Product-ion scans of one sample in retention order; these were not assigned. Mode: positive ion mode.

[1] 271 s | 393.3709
<pre>
57.072 | 5%
71.089 | 5%
109.101 | 18%
149.022 | 59%
150.027 | 61%
151.027 | 35%
163.072 | 7%
167.034 | 8%
168.036 | 10%
169.039 | 8%
303.304 | 11%
321.314 | 14%
338.341 | 94%
340.356 | 21%
360.326 | 100%
385.277 | 34%
385.341 | 5%
393.373 | 20%
</pre>

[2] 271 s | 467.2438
<pre>
267.273 | 4%
338.343 | 13%
340.351 | 4%
360.323 | 18%
385.280 | 4%
385.346 | 3%
393.298 | 11%
393.373 | 50%
411.381 | 100%
429.245 | 29%
429.325 | 5%
429.394 | 6%
467.244 | 89%
</pre>

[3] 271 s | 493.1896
<pre>
102.129 | 3%
147.117 | 4%
159.079 | 8%
223.052 | 21%
241.061 | 9%
279.115 | 3%
305.034 | 3%
338.343 | 4%
360.324 | 4%
393.298 | 4%
393.373 | 17%
411.384 | 42%
429.246 | 10%
429.386 | 4%
437.125 | 3%
467.244 | 54%
467.348 | 4%
493.192 | 100%
</pre>

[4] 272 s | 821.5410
<pre>
184.073 | 6%
219.173 | 25%
223.051 | 7%
241.063 | 4%
350.171 | 51%
393.375 | 4%
411.386 | 11%
429.245 | 3%
467.245 | 18%
467.360 | 3%
493.190 | 57%
568.338 | 42%
774.507 | 23%
774.562 | 3%
774.612 | 3%
786.501 | 97%
804.511 | 7%
821.544 | 100%
</pre>

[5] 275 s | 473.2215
<pre>
147.021 | 11%
147.117 | 4%
165.031 | 7%
210.992 | 3%
229.003 | 5%
305.035 | 6%
361.097 | 12%
361.194 | 4%
417.160 | 100%
473.223 | 50%
</pre>

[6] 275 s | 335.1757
<pre>
57.072 | 8%
57.076 | 8%
141.072 | 4%
149.022 | 42%
271.197 | 6%
281.120 | 17%
335.174 | 100%
</pre>

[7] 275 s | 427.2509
<pre>
59.060 | 8%
88.111 | 10%
149.026 | 22%
210.990 | 9%
213.007 | 16%
228.998 | 15%
229.012 | 6%
243.171 | 6%
279.057 | 7%
281.068 | 12%
281.120 | 14%
295.087 | 8%
335.129 | 31%
335.171 | 29%
335.187 | 16%
335.282 | 13%
410.279 | 8%
427.256 | 100%
</pre>

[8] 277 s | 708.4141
<pre>
88.113 | 15%
510.193 | 1%
511.188 | 1%
567.257 | 1%
621.317 | 1%
622.313 | 2%
623.321 | 7%
679.367 | 19%
683.385 | 1%
683.464 | 1%
706.163 | 1%
708.417 | 100%
</pre>

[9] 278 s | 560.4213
<pre>
149.023 | 48%
167.032 | 5%
275.165 | 11%
293.173 | 13%
419.165 | 9%
419.316 | 100%
</pre>

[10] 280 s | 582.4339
<pre>
223.053 | 28%
241.062 | 4%
279.116 | 6%
297.125 | 2%
397.063 | 7%
413.327 | 5%
431.336 | 7%
453.123 | 23%
509.188 | 100%
565.248 | 5%
565.414 | 6%
</pre>

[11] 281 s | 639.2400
<pre>
223.053 | 11%
271.207 | 11%
272.210 | 13%
279.115 | 13%
280.119 | 11%
335.178 | 18%
336.182 | 20%
453.124 | 16%
454.128 | 18%
509.186 | 37%
510.189 | 49%
565.249 | 27%
566.252 | 67%
621.313 | 22%
622.315 | 100%
623.368 | 11%
623.755 | 11%
624.135 | 25%
</pre>

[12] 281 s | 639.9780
<pre>
223.053 | 6%
224.056 | 4%
271.207 | 3%
272.211 | 3%
279.115 | 5%
280.119 | 5%
335.179 | 4%
336.182 | 5%
453.125 | 6%
454.128 | 11%
455.131 | 4%
509.188 | 10%
510.191 | 34%
511.193 | 20%
566.253 | 16%
567.256 | 21%
622.316 | 47%
623.319 | 100%
</pre>

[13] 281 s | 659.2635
<pre>
223.053 | 10%
224.056 | 8%
272.211 | 4%
279.115 | 7%
280.119 | 6%
336.182 | 5%
453.126 | 5%
454.128 | 16%
455.131 | 15%
509.190 | 7%
510.191 | 32%
511.196 | 48%
566.255 | 11%
567.255 | 27%
622.317 | 19%
623.322 | 100%
640.352 | 5%
659.268 | 46%
</pre>

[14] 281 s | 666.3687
<pre>
279.118 | 3%
280.119 | 3%
335.177 | 3%
453.137 | 3%
454.128 | 7%
455.128 | 9%
509.187 | 8%
510.189 | 21%
511.196 | 30%
565.252 | 4%
566.249 | 8%
567.257 | 16%
621.309 | 35%
622.314 | 13%
623.320 | 78%
640.348 | 4%
659.271 | 100%
666.372 | 76%
</pre>

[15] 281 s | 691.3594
<pre>
71.062 | 17%
279.115 | 4%
453.126 | 5%
454.133 | 6%
455.133 | 6%
509.183 | 8%
509.205 | 5%
510.193 | 15%
511.197 | 26%
565.257 | 5%
566.253 | 5%
567.256 | 15%
621.315 | 67%
622.321 | 10%
623.320 | 68%
659.262 | 94%
666.369 | 100%
691.366 | 32%
</pre>

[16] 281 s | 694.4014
<pre>
74.098 | 19%
453.132 | 2%
454.127 | 2%
455.129 | 2%
509.184 | 3%
510.189 | 6%
511.193 | 7%
565.245 | 2%
567.249 | 3%
567.276 | 3%
579.532 | 24%
621.312 | 24%
622.320 | 4%
623.320 | 24%
659.270 | 26%
666.371 | 30%
691.364 | 13%
694.401 | 100%
</pre>

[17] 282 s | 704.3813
<pre>
84.082 | 4%
579.538 | 6%
580.541 | 6%
621.316 | 8%
622.310 | 2%
623.320 | 4%
659.271 | 4%
666.369 | 6%
694.398 | 31%
695.406 | 16%
695.506 | 100%
</pre>

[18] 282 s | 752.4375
<pre>
132.115 | 2%
132.139 | 60%
579.536 | 7%
580.534 | 4%
621.317 | 8%
622.318 | 3%
623.319 | 3%
644.295 | 4%
659.254 | 3%
659.277 | 3%
666.376 | 7%
694.403 | 27%
695.409 | 15%
695.506 | 100%
752.439 | 21%
</pre>

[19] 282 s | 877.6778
<pre>
132.140 | 24%
579.535 | 5%
580.554 | 3%
621.304 | 6%
622.323 | 2%
623.313 | 2%
644.298 | 4%
659.251 | 3%
666.378 | 4%
694.409 | 21%
695.397 | 13%
695.503 | 100%
704.376 | 2%
752.448 | 23%
752.518 | 2%
752.552 | 4%
</pre>

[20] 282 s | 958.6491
<pre>
132.139 | 4%
338.344 | 21%
509.186 | 6%
565.245 | 5%
579.542 | 3%
580.534 | 6%
621.314 | 90%
622.306 | 4%
623.314 | 3%
644.298 | 5%
659.272 | 4%
666.363 | 4%
694.401 | 20%
695.397 | 12%
695.503 | 100%
752.448 | 34%
877.591 | 3%
958.650 | 57%
</pre>

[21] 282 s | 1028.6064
<pre>
338.341 | 13%
391.287 | 3%
509.184 | 5%
565.246 | 4%
565.267 | 2%
621.312 | 100%
638.338 | 31%
694.405 | 7%
695.408 | 3%
695.504 | 28%
752.443 | 8%
958.646 | 24%
1028.612 | 9%
</pre>

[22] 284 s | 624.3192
<pre>
223.053 | 2%
224.056 | 2%
225.058 | 1%
272.210 | 1%
280.118 | 2%
281.123 | 2%
336.180 | 2%
337.185 | 2%
338.187 | 1%
454.127 | 1%
455.131 | 4%
456.133 | 3%
510.189 | 2%
511.191 | 12%
512.195 | 17%
567.252 | 5%
568.258 | 16%
624.322 | 100%
</pre>

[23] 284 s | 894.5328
<pre>
184.074 | 3%
274.275 | 3%
455.129 | 2%
456.133 | 2%
511.193 | 6%
512.196 | 10%
567.257 | 3%
568.259 | 8%
624.321 | 55%
695.505 | 78%
877.364 | 2%
894.534 | 100%
</pre>

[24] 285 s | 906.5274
<pre>
624.320 | 2%
695.505 | 24%
721.521 | 89%
894.538 | 31%
906.529 | 100%
</pre>

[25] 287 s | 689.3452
<pre>
69.046 | 2%
215.144 | 5%
223.052 | 19%
241.065 | 4%
243.175 | 2%
271.206 | 11%
279.116 | 20%
297.124 | 5%
335.178 | 12%
377.095 | 2%
397.062 | 10%
433.153 | 7%
453.124 | 46%
509.187 | 100%
565.251 | 34%
621.312 | 71%
689.347 | 13%
</pre>

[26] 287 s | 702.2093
<pre>
223.065 | 13%
279.115 | 6%
299.062 | 11%
355.069 | 28%
359.034 | 16%
371.103 | 38%
429.093 | 19%
445.122 | 21%
453.124 | 28%
509.186 | 100%
565.244 | 32%
621.314 | 77%
643.297 | 14%
644.297 | 6%
667.177 | 9%
689.348 | 75%
689.513 | 14%
702.216 | 62%
</pre>

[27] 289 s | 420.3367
<pre>
57.072 | 3%
71.086 | 8%
85.102 | 4%
127.149 | 3%
128.151 | 2%
149.023 | 100%
150.026 | 10%
167.032 | 5%
275.163 | 16%
276.169 | 3%
293.175 | 10%
294.179 | 2%
301.139 | 68%
337.207 | 2%
337.338 | 3%
</pre>

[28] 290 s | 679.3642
<pre>
59.063 | 11%
441.301 | 1%
592.453 | 14%
597.488 | 4%
677.197 | 1%
679.364 | 100%
</pre>

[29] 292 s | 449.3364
<pre>
59.063 | 100%
149.022 | 11%
279.157 | 4%
301.142 | 6%
391.286 | 17%
413.265 | 86%
429.225 | 5%
429.251 | 6%
429.321 | 2%
449.340 | 29%
</pre>

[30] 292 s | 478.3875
<pre>
88.113 | 29%
174.148 | 6%
325.310 | 27%
413.269 | 12%
449.343 | 7%
458.422 | 100%
478.386 | 10%
</pre>

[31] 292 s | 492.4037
<pre>
102.129 | 8%
174.148 | 3%
325.311 | 22%
413.264 | 9%
449.343 | 6%
458.422 | 100%
475.298 | 2%
478.387 | 16%
</pre>

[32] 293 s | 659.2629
<pre>
458.422 | 8%
626.414 | 11%
643.295 | 100%
643.444 | 4%
659.267 | 28%
</pre>

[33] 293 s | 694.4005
<pre>
74.098 | 4%
458.423 | 7%
579.536 | 11%
626.409 | 10%
643.294 | 100%
643.435 | 3%
659.266 | 47%
659.449 | 2%
694.403 | 18%
</pre>

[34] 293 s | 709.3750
<pre>
88.113 | 36%
89.072 | 3%
89.116 | 6%
458.422 | 5%
579.537 | 22%
621.318 | 2%
626.420 | 10%
643.292 | 100%
643.436 | 4%
659.262 | 58%
694.400 | 30%
694.490 | 3%
694.546 | 3%
</pre>

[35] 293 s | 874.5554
<pre>
59.063 | 3%
579.537 | 6%
597.485 | 27%
621.316 | 2%
626.418 | 5%
643.293 | 39%
659.263 | 16%
671.500 | 46%
694.385 | 4%
694.411 | 4%
709.419 | 100%
856.518 | 41%
857.521 | 5%
874.565 | 53%
</pre>

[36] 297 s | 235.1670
<pre>
57.073 | 17%
101.063 | 2%
123.053 | 4%
130.072 | 2%
135.078 | 3%
174.081 | 5%
179.110 | 23%
218.112 | 2%
235.169 | 100%
</pre>

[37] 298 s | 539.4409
<pre>
135.078 | 12%
149.094 | 29%
191.104 | 32%
208.135 | 17%
235.094 | 11%
235.168 | 23%
252.122 | 32%
265.254 | 25%
279.098 | 10%
284.297 | 14%
366.261 | 69%
366.353 | 14%
366.382 | 17%
415.213 | 56%
415.234 | 12%
432.239 | 16%
432.269 | 30%
522.417 | 100%
</pre>

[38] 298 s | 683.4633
<pre>
59.063 | 17%
235.172 | 5%
252.123 | 8%
366.262 | 11%
366.365 | 6%
385.296 | 6%
415.213 | 19%
519.324 | 4%
522.412 | 33%
539.379 | 9%
539.435 | 33%
625.343 | 5%
625.411 | 82%
642.437 | 37%
642.496 | 7%
642.551 | 6%
642.587 | 7%
683.466 | 100%
</pre>

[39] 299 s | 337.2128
<pre>
59.063 | 100%
149.024 | 71%
150.026 | 21%
151.029 | 30%
205.083 | 3%
207.092 | 3%
279.095 | 3%
281.172 | 4%
337.213 | 6%
</pre>

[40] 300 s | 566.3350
<pre>
133.064 | 37%
266.166 | 6%
284.298 | 10%
352.357 | 15%
354.376 | 100%
381.109 | 6%
399.291 | 75%
413.259 | 5%
414.267 | 18%
414.283 | 10%
441.296 | 35%
455.319 | 77%
464.370 | 6%
464.393 | 12%
509.449 | 8%
544.396 | 93%
544.477 | 11%
549.312 | 28%
</pre>

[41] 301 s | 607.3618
<pre>
59.064 | 18%
133.065 | 23%
352.352 | 8%
354.374 | 69%
399.290 | 100%
414.278 | 16%
441.300 | 33%
441.471 | 9%
455.307 | 55%
464.375 | 21%
544.393 | 42%
544.419 | 18%
549.314 | 38%
566.243 | 10%
566.369 | 10%
566.393 | 16%
566.471 | 12%
607.362 | 8%
</pre>

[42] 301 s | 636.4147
<pre>
352.357 | 11%
354.368 | 49%
354.386 | 28%
399.291 | 100%
425.341 | 11%
441.299 | 43%
455.317 | 90%
464.376 | 14%
544.391 | 79%
549.313 | 49%
549.347 | 15%
563.227 | 13%
566.392 | 36%
566.498 | 11%
607.384 | 37%
607.423 | 63%
618.567 | 12%
619.299 | 88%
</pre>

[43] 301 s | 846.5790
<pre>
354.375 | 59%
399.290 | 85%
413.268 | 12%
441.294 | 22%
455.316 | 48%
544.396 | 54%
549.305 | 12%
549.334 | 12%
563.235 | 35%
566.443 | 20%
607.305 | 13%
607.371 | 21%
607.403 | 28%
607.433 | 15%
619.296 | 100%
636.328 | 14%
636.446 | 31%
759.414 | 13%
</pre>

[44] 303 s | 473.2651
<pre>
59.062 | 4%
149.024 | 5%
156.138 | 4%
174.149 | 12%
325.312 | 15%
391.286 | 8%
433.332 | 13%
458.422 | 100%
473.266 | 5%
</pre>

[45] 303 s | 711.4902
<pre>
59.063 | 15%
301.140 | 12%
325.309 | 4%
391.285 | 2%
413.264 | 40%
433.334 | 4%
441.387 | 1%
458.418 | 41%
473.222 | 1%
473.267 | 4%
491.382 | 3%
491.400 | 2%
491.436 | 2%
691.361 | 2%
691.408 | 13%
691.485 | 1%
693.528 | 1%
711.500 | 100%
</pre>

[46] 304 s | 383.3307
<pre>
149.024 | 10%
205.087 | 3%
301.144 | 11%
340.313 | 2%
340.358 | 100%
383.332 | 34%
</pre>

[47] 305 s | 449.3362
<pre>
59.063 | 100%
301.142 | 7%
340.357 | 34%
383.333 | 21%
429.244 | 5%
429.374 | 3%
449.339 | 27%
</pre>

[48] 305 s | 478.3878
<pre>
59.063 | 4%
88.114 | 100%
149.027 | 2%
165.091 | 3%
301.140 | 11%
340.359 | 45%
340.395 | 3%
383.330 | 30%
383.367 | 2%
429.245 | 10%
429.283 | 2%
429.371 | 6%
449.342 | 59%
478.388 | 24%
</pre>

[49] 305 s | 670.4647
<pre>
119.085 | 87%
135.080 | 12%
239.240 | 26%
301.143 | 19%
340.355 | 77%
383.330 | 42%
385.290 | 45%
429.243 | 13%
449.338 | 100%
449.376 | 14%
478.392 | 65%
501.355 | 32%
519.364 | 85%
520.402 | 14%
520.452 | 12%
653.375 | 14%
653.429 | 29%
653.463 | 87%
</pre>

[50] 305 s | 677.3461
<pre>
184.074 | 57%
340.360 | 4%
383.323 | 2%
383.339 | 2%
385.303 | 5%
449.335 | 6%
478.398 | 3%
501.364 | 4%
519.372 | 10%
653.438 | 7%
653.465 | 10%
670.477 | 12%
675.336 | 2%
675.423 | 5%
675.547 | 100%
</pre>

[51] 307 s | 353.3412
<pre>
59.062 | 5%
69.072 | 48%
74.104 | 6%
75.101 | 6%
86.102 | 4%
127.090 | 8%
135.116 | 4%
149.134 | 7%
156.171 | 4%
169.092 | 4%
212.143 | 8%
254.184 | 4%
285.271 | 10%
303.302 | 13%
321.318 | 10%
338.195 | 7%
338.235 | 13%
338.338 | 100%
</pre>

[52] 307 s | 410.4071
<pre>
59.063 | 32%
132.140 | 14%
147.067 | 9%
149.022 | 8%
150.024 | 15%
285.273 | 15%
303.322 | 5%
321.311 | 6%
338.215 | 9%
338.263 | 16%
338.339 | 52%
353.181 | 5%
353.254 | 7%
353.359 | 100%
371.177 | 12%
371.210 | 6%
371.301 | 6%
371.340 | 14%
</pre>

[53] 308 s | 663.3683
<pre>
59.062 | 8%
223.053 | 8%
272.209 | 5%
338.340 | 12%
353.352 | 12%
417.153 | 6%
417.168 | 5%
417.185 | 7%
487.246 | 11%
493.189 | 10%
509.188 | 7%
510.187 | 19%
566.264 | 11%
605.316 | 18%
605.426 | 17%
622.315 | 100%
622.448 | 15%
663.368 | 13%
</pre>

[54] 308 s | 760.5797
<pre>
59.063 | 4%
184.073 | 26%
622.314 | 4%
678.504 | 50%
702.452 | 3%
702.560 | 100%
710.421 | 8%
710.514 | 34%
760.577 | 22%
</pre>

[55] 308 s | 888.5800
<pre>
59.063 | 6%
184.073 | 46%
611.484 | 4%
622.310 | 8%
663.444 | 4%
678.507 | 62%
702.494 | 6%
702.560 | 98%
710.438 | 9%
710.509 | 27%
710.539 | 12%
760.503 | 53%
760.557 | 14%
760.588 | 37%
784.580 | 4%
802.540 | 100%
802.669 | 7%
888.586 | 38%
</pre>

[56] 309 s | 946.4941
<pre>
531.216 | 9%
623.505 | 100%
678.513 | 3%
702.559 | 5%
760.504 | 3%
802.539 | 5%
859.460 | 3%
883.527 | 12%
888.584 | 5%
900.553 | 21%
946.500 | 24%
</pre>

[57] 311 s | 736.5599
<pre>
184.072 | 22%
219.172 | 7%
678.505 | 15%
701.559 | 100%
702.446 | 6%
719.460 | 8%
728.524 | 17%
</pre>

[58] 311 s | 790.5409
<pre>
184.074 | 21%
219.175 | 3%
649.515 | 5%
678.511 | 25%
701.559 | 100%
702.447 | 8%
719.455 | 3%
719.500 | 4%
719.562 | 2%
728.527 | 21%
736.428 | 3%
736.543 | 15%
790.551 | 9%
</pre>

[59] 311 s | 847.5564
<pre>
184.071 | 12%
219.173 | 4%
649.513 | 6%
678.514 | 23%
683.543 | 3%
701.554 | 100%
702.440 | 3%
719.480 | 4%
728.524 | 18%
728.566 | 5%
736.453 | 3%
736.532 | 7%
736.585 | 3%
790.528 | 13%
790.571 | 5%
790.590 | 3%
790.638 | 3%
847.548 | 3%
</pre>

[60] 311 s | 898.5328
<pre>
184.073 | 18%
852.555 | 100%
</pre>

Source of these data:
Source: Mus musculus
Material: retinal tissue
Time: 1 year old
Genotype: wild type
Title: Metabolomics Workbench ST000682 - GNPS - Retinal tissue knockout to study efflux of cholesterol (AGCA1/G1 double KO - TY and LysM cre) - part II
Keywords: Metabolomics Workbench, ST000682, MS analysis
